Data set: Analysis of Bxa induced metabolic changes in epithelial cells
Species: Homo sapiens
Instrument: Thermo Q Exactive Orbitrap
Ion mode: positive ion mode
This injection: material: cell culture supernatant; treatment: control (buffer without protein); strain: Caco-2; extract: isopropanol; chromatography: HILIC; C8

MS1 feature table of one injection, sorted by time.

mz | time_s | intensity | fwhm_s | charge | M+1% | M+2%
271.093 | 296 | 3.6e4 | 8 | - | - | -
281.088 | 296 | 2.4e4 | 3 | - | - | -
203.081 | 297 | 1.2e5 | 6 | - | - | -
89.507 | 297 | 1.3e5 | 4 | - | - | -
351.101 | 298 | 5.4e4 | 6 | 1 | 18 | -
113.964 | 298 | 1.2e5 | 2 | - | - | -
358.244 | 298 | 7.8e4 | 8 | 1 | 16 | -
131.930 | 298 | 7.7e4 | 2 | - | - | -
98.512 | 298 | 5.0e4 | 2 | - | - | -
154.990 | 298 | 4.0e4 | 8 | - | - | -
203.931 | 298 | 3.6e4 | 4 | - | - | -
280.996 | 298 | 3.4e4 | 8 | - | - | -
149.940 | 298 | 3.1e4 | 1 | - | - | -
205.928 | 298 | 2.9e4 | 2 | - | - | -
312.803 | 298 | 2.5e4 | 2 | - | - | -
234.990 | 298 | 2.4e4 | 2 | - | - | -
310.806 | 298 | 2.3e4 | 1 | - | - | -
133.927 | 298 | 2.2e4 | 3 | - | - | -
139.988 | 298 | 2.0e4 | 2 | - | - | -
243.134 | 299 | 4.8e4 | 8 | - | - | -
212.074 | 299 | 3.8e4 | 57 | - | - | -
512.416 | 299 | 3.5e4 | 51 | 1 | 34 | -
790.589 | 299 | 2.4e4 | 13 | - | - | -
196.170 | 299 | 2.0e5 | 4 | - | - | -
216.085 | 299 | 1.4e5 | 54 | 1 | 11 | -
141.000 | 299 | 7.3e4 | 54 | - | - | -
627.535 | 300 | 3.9e4 | 3 | 1 | 43 | -
460.312 | 300 | 2.0e4 | 7 | 1 | 32 | -
776.573 | 300 | 3.3e4 | 8 | 1 | 37 | -
210.058 | 300 | 1.9e4 | 49 | - | - | -
102.128 | 300 | 1.0e5 | 29 | - | - | -
118.065 | 300 | 9.5e4 | 46 | - | - | -
128.071 | 300 | 3.1e4 | 67 | - | - | -
674.396 | 301 | 6.5e4 | 6 | - | - | -
196.170 | 301 | 2.0e5 | 3 | - | - | -
195.123 | 301 | 3.4e4 | 42 | - | - | -
320.134 | 301 | 6.2e4 | 7 | 1 | 16 | -
526.432 | 302 | 5.9e4 | 53 | - | - | -
424.364 | 302 | 2.9e4 | 47 | - | - | -
675.400 | 302 | 2.2e4 | 7 | 1 | 31 | -
